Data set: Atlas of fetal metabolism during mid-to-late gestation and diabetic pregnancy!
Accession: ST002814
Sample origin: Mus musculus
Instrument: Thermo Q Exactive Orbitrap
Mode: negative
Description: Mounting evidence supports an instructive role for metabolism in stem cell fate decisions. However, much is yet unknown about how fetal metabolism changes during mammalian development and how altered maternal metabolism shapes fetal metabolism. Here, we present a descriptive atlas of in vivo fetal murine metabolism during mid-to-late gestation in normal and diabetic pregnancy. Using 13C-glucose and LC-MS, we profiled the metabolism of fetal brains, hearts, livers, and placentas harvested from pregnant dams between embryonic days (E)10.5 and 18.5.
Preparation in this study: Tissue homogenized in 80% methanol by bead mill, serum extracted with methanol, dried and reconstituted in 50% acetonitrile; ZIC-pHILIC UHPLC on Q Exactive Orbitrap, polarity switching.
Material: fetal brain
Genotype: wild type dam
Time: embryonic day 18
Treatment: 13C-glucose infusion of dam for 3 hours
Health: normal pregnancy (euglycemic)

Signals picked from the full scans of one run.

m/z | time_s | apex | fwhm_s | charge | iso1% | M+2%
340.2472 | 95 | 1.6e5 | 24 | - | - | -
280.2378 | 95 | 1.4e5 | 24 | - | - | -
384.3101 | 95 | 1.4e5 | 18 | - | - | -
555.2698 | 95 | 1.3e5 | 24 | - | - | -
255.2867 | 95 | 1.1e5 | 21 | - | - | -
291.1229 | 95 | 1.1e5 | 24 | - | - | -
283.2104 | 95 | 1.0e5 | 14 | - | - | -
270.2064 | 95 | 1.0e5 | 18 | - | - | -
400.3044 | 95 | 8.8e4 | 24 | - | - | -
323.2686 | 95 | 8.7e4 | 21 | - | - | -
463.1630 | 95 | 8.5e4 | 27 | - | - | -
327.1622 | 95 | 8.2e4 | 15 | - | - | -
239.2001 | 95 | 8.1e4 | 15 | - | - | -
255.2731 | 95 | 7.8e4 | 27 | - | - | -
90.9516 | 95 | 6.8e4 | 24 | - | - | -
343.1566 | 95 | 6.6e4 | 18 | - | - | -
278.1972 | 95 | 6.5e4 | 18 | - | - | -
251.2001 | 95 | 6.3e4 | 15 | - | - | -
511.1465 | 95 | 5.4e4 | 15 | - | - | -
249.1844 | 95 | 5.4e4 | 18 | - | - | -
764.5601 | 95 | 5.4e4 | 21 | - | - | -
248.0789 | 95 | 5.2e4 | 41 | - | - | -
91.2420 | 95 | 3.2e4 | 27 | - | - | -
185.1531 | 98 | 2.2e5 | 18 | - | - | -
412.1871 | 98 | 2.2e5 | 24 | 1 | 21 | -
339.2266 | 98 | 2.1e5 | 24 | - | - | -
265.1067 | 98 | 1.7e5 | 21 | - | - | -
329.2675 | 98 | 1.5e5 | 27 | - | - | -
269.1384 | 98 | 1.4e5 | 21 | - | - | -
599.3173 | 98 | 1.3e5 | 24 | - | - | -
341.2421 | 98 | 1.3e5 | 21 | - | - | -
299.2575 | 98 | 1.1e5 | 24 | - | - | -
313.2368 | 98 | 7.7e4 | 15 | - | - | -
815.5234 | 98 | 7.6e4 | 24 | - | - | -
346.1753 | 98 | 7.6e4 | 21 | - | - | -
391.2466 | 98 | 6.8e4 | 27 | - | - | -
337.2120 | 98 | 6.6e4 | 12 | - | - | -
568.2653 | 98 | 5.8e4 | 18 | - | - | -
84.9463 | 98 | 5.7e4 | 18 | - | - | -
799.5594 | 98 | 5.2e4 | 18 | - | - | -
70.3166 | 98 | 4.9e4 | 24 | - | - | -
778.5552 | 98 | 4.7e4 | 30 | - | - | -
276.2320 | 101 | 2.1e5 | 21 | 1 | 26 | -
310.3102 | 101 | 1.8e5 | 27 | 1 | 27 | -
227.2395 | 101 | 1.7e5 | 21 | - | - | -
385.1639 | 101 | 1.6e5 | 21 | - | - | -
198.1847 | 101 | 1.4e5 | 18 | - | - | -
211.1323 | 101 | 1.2e5 | 24 | - | - | -
280.2234 | 101 | 1.1e5 | 15 | - | - | -
464.3122 | 101 | 1.1e5 | 18 | - | - | -
253.1434 | 101 | 1.0e5 | 15 | - | - | -
346.2135 | 101 | 9.0e4 | 18 | - | - | -
278.2999 | 101 | 7.8e4 | 18 | - | - | -
91.2870 | 101 | 5.5e4 | 15 | - | - | -
339.2636 | 101 | 4.3e4 | 12 | - | - | -
155.1058 | 104 | 1.8e5 | 18 | - | - | -
306.2055 | 104 | 1.6e5 | 18 | - | - | -
436.2807 | 104 | 1.6e5 | 24 | - | - | -
500.2754 | 104 | 1.3e5 | 18 | - | - | -
281.3196 | 104 | 1.1e5 | 15 | - | - | -
280.2929 | 104 | 1.1e5 | 24 | - | - | -
290.2109 | 104 | 9.2e4 | 21 | - | - | -
524.2962 | 104 | 7.6e4 | 30 | - | - | -
763.5571 | 104 | 7.5e4 | 35 | - | - | -
210.1483 | 104 | 7.2e4 | 24 | - | - | -
283.3131 | 104 | 7.0e4 | 30 | - | - | -
421.1531 | 104 | 6.8e4 | 24 | - | - | -
604.3222 | 104 | 6.4e4 | 21 | - | - | -
199.1325 | 104 | 5.8e4 | 33 | - | - | -
139.1110 | 104 | 5.3e4 | 21 | - | - | -
243.1586 | 104 | 5.2e4 | 30 | - | - | -
323.2321 | 104 | 4.6e4 | 21 | - | - | -
362.2086 | 104 | 4.5e4 | 15 | - | - | -
148.9507 | 107 | 1.9e5 | 21 | - | - | -
165.0390 | 107 | 1.8e5 | 21 | - | - | -
141.0903 | 107 | 1.1e5 | 21 | - | - | -
324.2164 | 107 | 9.5e4 | 21 | - | - | -
401.1582 | 107 | 9.3e4 | 21 | - | - | -
257.1381 | 107 | 9.1e4 | 18 | - | - | -
185.1165 | 107 | 6.8e4 | 24 | - | - | -
580.3227 | 107 | 6.5e4 | 15 | - | - | -
99.0434 | 107 | 6.2e4 | 24 | - | - | -
435.2489 | 107 | 5.6e4 | 21 | - | - | -
330.2631 | 107 | 5.2e4 | 12 | - | - | -
187.1321 | 107 | 5.2e4 | 18 | - | - | -
113.0590 | 107 | 5.1e4 | 52 | - | - | -
364.2238 | 107 | 5.0e4 | 15 | - | - | -
350.2448 | 107 | 4.8e4 | 12 | - | - | -
540.3272 | 107 | 4.7e4 | 15 | - | - | -
450.2605 | 107 | 4.6e4 | 15 | - | - | -
227.1274 | 107 | 3.9e4 | 27 | - | - | -
896.5936 | 107 | 3.5e4 | 18 | - | - | -
232.0675 | 110 | 1.8e5 | 15 | - | - | -
409.2337 | 110 | 1.7e5 | 21 | - | - | -
242.1748 | 110 | 1.1e5 | 15 | - | - | -
465.1422 | 110 | 1.1e5 | 15 | - | - | -
143.0695 | 110 | 9.5e4 | 42 | - | - | -
307.2105 | 110 | 8.9e4 | 15 | - | - | -
243.1698 | 110 | 8.7e4 | 15 | - | - | -
431.1346 | 110 | 8.0e4 | 32 | - | - | -
